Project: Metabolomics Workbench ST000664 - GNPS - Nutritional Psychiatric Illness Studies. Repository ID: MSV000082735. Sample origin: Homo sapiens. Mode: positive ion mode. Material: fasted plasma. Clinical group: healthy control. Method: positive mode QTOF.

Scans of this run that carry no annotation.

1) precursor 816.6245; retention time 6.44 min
m/z                  RelativeIntensity
184.0736             14
758.5696             100
816.6216             14

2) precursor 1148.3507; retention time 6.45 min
m/z                  RelativeIntensity
184.0724             6
597.4857             5
721.4761             9
758.5696             79
759.5776             8
780.5520             100
781.5539             6
1148.3431            28

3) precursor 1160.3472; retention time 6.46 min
m/z                  RelativeIntensity
184.0736             10
597.4824             4
721.4768             8
745.4914             5
758.5691             64
759.5787             9
780.5558             100
781.5548             21
782.5695             42
804.5515             48
1160.3391            54

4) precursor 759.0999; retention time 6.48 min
m/z                  RelativeIntensity
125.0003             8
184.0735             100
185.0764             16
756.1372             4
757.1363             4

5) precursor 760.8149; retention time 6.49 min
m/z                  RelativeIntensity
125.0001             6
184.0733             100
185.0765             56
186.0782             29
758.1376             11

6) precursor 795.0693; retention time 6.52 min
m/z                  RelativeIntensity
184.0733             100
579.5350             25
758.5685             58
759.5759             52
771.4994             13
780.5534             72
781.5567             68
782.5693             38
783.5729             24
784.5865             84
785.5884             73
786.5904             64
787.5953             37
795.0685             29

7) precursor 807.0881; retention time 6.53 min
m/z                  RelativeIntensity
146.9816             4
184.0733             100
185.0759             7
601.5179             6
623.5037             26
624.5082             16
747.4929             24
748.4956             19
782.5710             5
784.5833             8
785.5899             10
786.6016             9
787.5976             8
805.5530             5

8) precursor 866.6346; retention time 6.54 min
m/z                  RelativeIntensity
184.0734             11
808.5873             100
866.6404             15

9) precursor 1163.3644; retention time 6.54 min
m/z                  RelativeIntensity
184.0736             11
758.5732             76
759.5752             39
760.5781             12
782.5693             12
783.5765             11
784.5866             100
785.5932             16
808.5880             16
809.5918             14

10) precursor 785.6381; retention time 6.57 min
m/z                  RelativeIntensity
125.0001             9
184.0733             100
185.0760             42
783.0700             20

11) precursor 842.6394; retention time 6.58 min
m/z                  RelativeIntensity
184.0736             12
784.5850             100
842.6382             14

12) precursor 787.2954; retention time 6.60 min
m/z                  RelativeIntensity
184.0738             100
185.0768             34
186.0780             21
772.5865             14
784.5807             18

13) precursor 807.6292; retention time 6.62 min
m/z                  RelativeIntensity
146.9818             6
184.0737             100
185.0764             6
602.5225             11
623.5001             11
624.5046             54
747.4949             9
748.4971             71
784.5818             21
804.9767             5

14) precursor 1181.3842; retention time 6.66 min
m/z                  RelativeIntensity
184.0736             15
758.5723             44
759.5781             39
760.5766             9
766.5815             7
772.5899             5
784.5878             100
785.5913             90
786.5963             26
796.5898             4
806.5704             8
808.5761             5

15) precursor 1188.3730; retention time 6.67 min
m/z                  RelativeIntensity
184.0735             8
758.5724             5
766.5762             7
772.5862             6
773.5910             7
784.5854             100
785.5897             30
786.6035             6
806.5729             13
807.5767             14
808.5844             45
809.5946             10
810.6031             5
1188.3635            20

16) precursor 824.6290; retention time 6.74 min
m/z                  RelativeIntensity
184.0733             15
766.5768             100
824.6215             27

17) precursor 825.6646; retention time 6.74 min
m/z                  RelativeIntensity
184.0727             12
766.5780             6
767.5790             100

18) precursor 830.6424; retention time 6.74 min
m/z                  RelativeIntensity
184.0735             13
647.5029             5
771.4965             5
772.5878             100
830.6331             18

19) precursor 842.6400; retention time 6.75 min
m/z                  RelativeIntensity
184.0738             11
784.5872             100
842.6404             15

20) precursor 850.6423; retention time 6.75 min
m/z                  RelativeIntensity
184.0732             12
792.5934             100
850.6446             17

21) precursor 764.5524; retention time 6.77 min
m/z                  RelativeIntensity
146.9822             1
184.0730             2
559.5125             2
579.5348             26
581.4911             3
705.4817             21
764.5579             100

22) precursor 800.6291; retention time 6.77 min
m/z                  RelativeIntensity
184.0734             16
742.5782             100
800.6235             24

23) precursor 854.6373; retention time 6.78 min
m/z                  RelativeIntensity
184.0746             10
796.5889             100
854.6431             19

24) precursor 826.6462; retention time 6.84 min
m/z                  RelativeIntensity
184.0730             13
768.5923             100
826.6403             18

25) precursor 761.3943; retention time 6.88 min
m/z                  RelativeIntensity
125.0004             8
184.0742             100
185.0769             39
759.1508             14

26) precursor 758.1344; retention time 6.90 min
m/z                  RelativeIntensity
184.0735             100

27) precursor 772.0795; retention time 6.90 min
m/z                  RelativeIntensity
184.0737             100
185.0771             8
577.5206             5
599.5032             8
600.5110             6
723.4963             8
724.5018             8
760.5880             70
761.5900             61
766.5776             4
772.0785             14

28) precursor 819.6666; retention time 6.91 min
m/z                  RelativeIntensity
184.0737             15
760.5859             8
761.5900             100

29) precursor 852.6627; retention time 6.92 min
m/z                  RelativeIntensity
184.0731             11
794.6071             100
852.6580             15

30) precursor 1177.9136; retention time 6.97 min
m/z                  RelativeIntensity
184.0737             21
734.5632             13
758.5714             15
760.5828             74
761.5943             26
782.5603             11
783.5728             15
784.5932             14
785.5905             8
786.6014             77
787.6085             13
810.6001             100
811.6060             35
834.5983             11
